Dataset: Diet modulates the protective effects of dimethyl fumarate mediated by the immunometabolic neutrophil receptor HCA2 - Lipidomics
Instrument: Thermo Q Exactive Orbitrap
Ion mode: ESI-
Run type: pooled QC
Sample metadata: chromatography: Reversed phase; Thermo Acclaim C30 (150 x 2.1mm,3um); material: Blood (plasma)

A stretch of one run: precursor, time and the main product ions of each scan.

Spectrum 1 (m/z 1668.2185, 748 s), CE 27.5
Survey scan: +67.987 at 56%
305.2488, 100
283.2643, 43
796.5942, 23
306.2527, 18
797.5919, 16
1128.5175, 14
855.1588, 13
561.2397, 13
590.6916, 13
638.5029, 12
682.3429, 12
149.2226, 9
120.7323, 6

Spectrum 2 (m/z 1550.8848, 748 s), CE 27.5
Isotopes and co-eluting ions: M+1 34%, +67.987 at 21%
1482.8759, 100
306.0841, 69
328.0659, 29
303.2346, 27
1175.8212, 25
1126.9486, 19
639.6855, 16
307.0890, 15
218.7363, 13
206.6700, 12
207.4159, 12
158.0460, 11
191.7576, 11
159.7675, 11
159.2624, 10
108.0201, 9
127.2985, 9
109.6873, 8

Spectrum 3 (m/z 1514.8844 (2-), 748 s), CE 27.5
1480.8920, 100
1481.9023, 59
306.0822, 35
1173.8059, 11
1174.8042, 10
2266.8660, 9
437.5188, 8
696.7881, 8
328.0624, 7
432.9113, 7
439.0307, 6
232.3235, 6
251.9563, 5

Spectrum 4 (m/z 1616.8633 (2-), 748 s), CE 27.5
1480.8934, 100
1481.8942, 21
306.0840, 21
1581.3831, 14
1173.8124, 14
328.0655, 14
1189.8505, 13
2389.8831, 12
740.4899, 11
411.6282, 9
239.9007, 8
237.8905, 8
299.9539, 8
385.6908, 7
257.6656, 7

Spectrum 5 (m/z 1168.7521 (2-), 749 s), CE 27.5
507.4685, 100
1618.1295, 91
1739.7786, 81
305.2478, 79
507.5429, 77
306.6713, 52
319.9792, 49
334.4692, 46
244.2809, 45

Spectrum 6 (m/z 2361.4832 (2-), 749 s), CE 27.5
1480.8857, 100
1481.8962, 57
1173.8093, 17
4331.4976, 14
1904.8933, 13
3904.8254, 12
1842.5117, 12
479.5037, 10
772.3456, 9
351.7602, 9
393.2734, 9

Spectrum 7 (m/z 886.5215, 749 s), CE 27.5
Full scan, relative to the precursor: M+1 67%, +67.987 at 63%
303.2330, 100
91.9726, 40
464.3173, 25
91.9791, 22
750.5397, 18
260.1572, 17
492.6689, 14
104.0148, 13
63.8894, 10

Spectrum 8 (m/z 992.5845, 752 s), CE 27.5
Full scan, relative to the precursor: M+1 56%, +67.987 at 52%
112.9872, 100
91.9759, 16
180.9731, 4
740.8874, 3
485.0023, 3
670.9937, 3

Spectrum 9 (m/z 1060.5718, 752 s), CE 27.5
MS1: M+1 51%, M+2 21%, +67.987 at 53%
112.9872, 100
91.9743, 45
180.9739, 8
936.3062, 6
215.0215, 5
340.8117, 4
406.1382, 4
225.0252, 4
254.2946, 4
246.2955, 4
81.0018, 4

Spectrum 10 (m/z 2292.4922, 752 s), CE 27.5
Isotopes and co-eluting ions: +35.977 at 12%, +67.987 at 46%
1480.8933, 100
306.0831, 58
1481.9015, 43
1173.8138, 23
1314.6582, 17
474.5352, 15
302.3472, 15
214.9810, 11
232.8743, 11

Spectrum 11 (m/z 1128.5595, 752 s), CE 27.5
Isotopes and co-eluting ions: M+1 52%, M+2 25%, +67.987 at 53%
112.9870, 100
91.9774, 43
180.9748, 18
91.9714, 10
373.3304, 10
173.0293, 9
660.7266, 9
162.0131, 8

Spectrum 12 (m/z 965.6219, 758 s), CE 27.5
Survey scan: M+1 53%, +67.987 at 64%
112.9874, 100
91.9776, 38
769.6240, 18
91.9714, 18
897.6325, 13
779.6412, 12
401.8540, 12
140.0188, 10

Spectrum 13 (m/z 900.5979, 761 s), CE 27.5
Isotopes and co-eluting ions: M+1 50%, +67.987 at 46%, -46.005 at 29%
112.9872, 100
91.9739, 20
283.2659, 6
807.5396, 5
244.8806, 5
422.0555, 5
65.9826, 4

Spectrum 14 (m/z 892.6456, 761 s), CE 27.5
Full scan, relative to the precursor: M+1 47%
303.2330, 100
91.9733, 58
854.7927, 18
403.2032, 17
550.2686, 17
136.1349, 16
212.2594, 15
336.8310, 15
184.0024, 15
266.0322, 14
222.8898, 14

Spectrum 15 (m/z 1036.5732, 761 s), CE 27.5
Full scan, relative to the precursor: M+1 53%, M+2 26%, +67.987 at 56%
112.9872, 100
91.9786, 28
91.9722, 24
674.0743, 13
203.0512, 11
798.6890, 11
480.9357, 10
469.3424, 10
153.0700, 10
194.2362, 9

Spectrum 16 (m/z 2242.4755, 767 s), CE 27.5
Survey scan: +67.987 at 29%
1454.8773, 100
306.0844, 54
1455.8783, 51
944.7037, 12
1763.3389, 12
743.5747, 12
527.4988, 10
725.8932, 10
479.5332, 10
188.0782, 9
377.2946, 9
264.5319, 8
270.0648, 8
221.0312, 8
327.4573, 8
154.8128, 7
173.3072, 6
171.0802, 6

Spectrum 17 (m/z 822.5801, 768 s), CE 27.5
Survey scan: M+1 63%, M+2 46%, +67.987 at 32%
281.2489, 100
283.2647, 39
91.9753, 13
772.5870, 7
508.3411, 5
331.2640, 4
168.0440, 4
250.3050, 4
101.1228, 3
244.2952, 3

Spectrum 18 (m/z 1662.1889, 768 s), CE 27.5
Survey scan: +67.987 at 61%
1064.9766, 100
965.2446, 97
349.9802, 84
361.4648, 84
264.1359, 71
130.2175, 53

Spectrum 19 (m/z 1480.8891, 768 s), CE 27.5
306.0841, 100
733.7111, 74
311.2068, 59
559.6566, 58

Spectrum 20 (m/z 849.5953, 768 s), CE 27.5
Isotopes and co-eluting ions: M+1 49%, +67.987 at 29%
61.9883, 100
91.9765, 42
91.9711, 14
282.2534, 14
281.2485, 10
343.9428, 10
127.9434, 9
88.0275, 8
70.9469, 7

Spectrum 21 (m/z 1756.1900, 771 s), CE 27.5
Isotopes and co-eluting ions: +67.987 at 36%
281.2490, 100
772.5884, 88
283.2646, 85
1501.2083, 82
1299.8514, 79
1034.6561, 77
341.7577, 58
350.5763, 53
160.7321, 49
141.8772, 43
123.3862, 35

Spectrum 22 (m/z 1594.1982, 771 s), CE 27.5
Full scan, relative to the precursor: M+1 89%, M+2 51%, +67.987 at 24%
281.2488, 100
255.2333, 76
283.2646, 63
772.5877, 43
746.5762, 35
634.1755, 18
668.1620, 16
963.5659, 14
248.5957, 11
203.0695, 10
243.7099, 10
192.1063, 10
127.8229, 8
129.9245, 8

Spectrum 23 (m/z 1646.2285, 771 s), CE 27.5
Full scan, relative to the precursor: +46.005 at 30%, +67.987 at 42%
281.2491, 100
282.2538, 33
309.2805, 25
796.6476, 19
773.5836, 15
858.9769, 14
833.5081, 14
765.2072, 13
740.9641, 13
371.4617, 12
284.2686, 12
276.3393, 12
124.1152, 8

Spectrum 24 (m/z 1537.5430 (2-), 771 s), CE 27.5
281.2492, 100
1455.8915, 64
1454.8726, 62
772.5859, 56
283.2643, 36
306.0824, 32
2103.7329, 27
1456.8616, 26
282.2522, 25
2518.0652, 23
773.5889, 23
412.6295, 19

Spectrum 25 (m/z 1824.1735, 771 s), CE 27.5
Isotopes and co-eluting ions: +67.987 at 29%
1133.1453, 100
929.4395, 91
444.7696, 85
798.6042, 85
389.3159, 81
523.7815, 80
218.1227, 79
206.6583, 75
221.9472, 69
217.6313, 67
153.7480, 63
144.0299, 58
164.0627, 52

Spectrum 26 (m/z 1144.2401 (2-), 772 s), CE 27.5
2183.0652, 100
287.5125, 88
551.3300, 82
586.9108, 74
320.0913, 62

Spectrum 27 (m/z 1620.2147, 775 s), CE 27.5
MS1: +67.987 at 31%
281.2490, 100
772.5880, 36
283.2646, 34
508.3409, 6

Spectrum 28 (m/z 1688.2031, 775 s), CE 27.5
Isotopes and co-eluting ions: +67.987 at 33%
281.2491, 100
772.5901, 34
283.2653, 31
754.9686, 15
1469.5392, 14
911.7151, 13
224.0528, 10
225.1348, 9
134.9037, 8
126.0599, 7

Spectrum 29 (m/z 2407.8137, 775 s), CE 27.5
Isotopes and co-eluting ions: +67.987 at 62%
281.2490, 100
772.5866, 59
283.2650, 36
773.5971, 12
282.2527, 6
508.3431, 5

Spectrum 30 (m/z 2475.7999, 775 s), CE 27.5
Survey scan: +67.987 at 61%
281.2504, 100
772.5900, 69
283.2664, 52
941.2072, 39
442.6559, 31
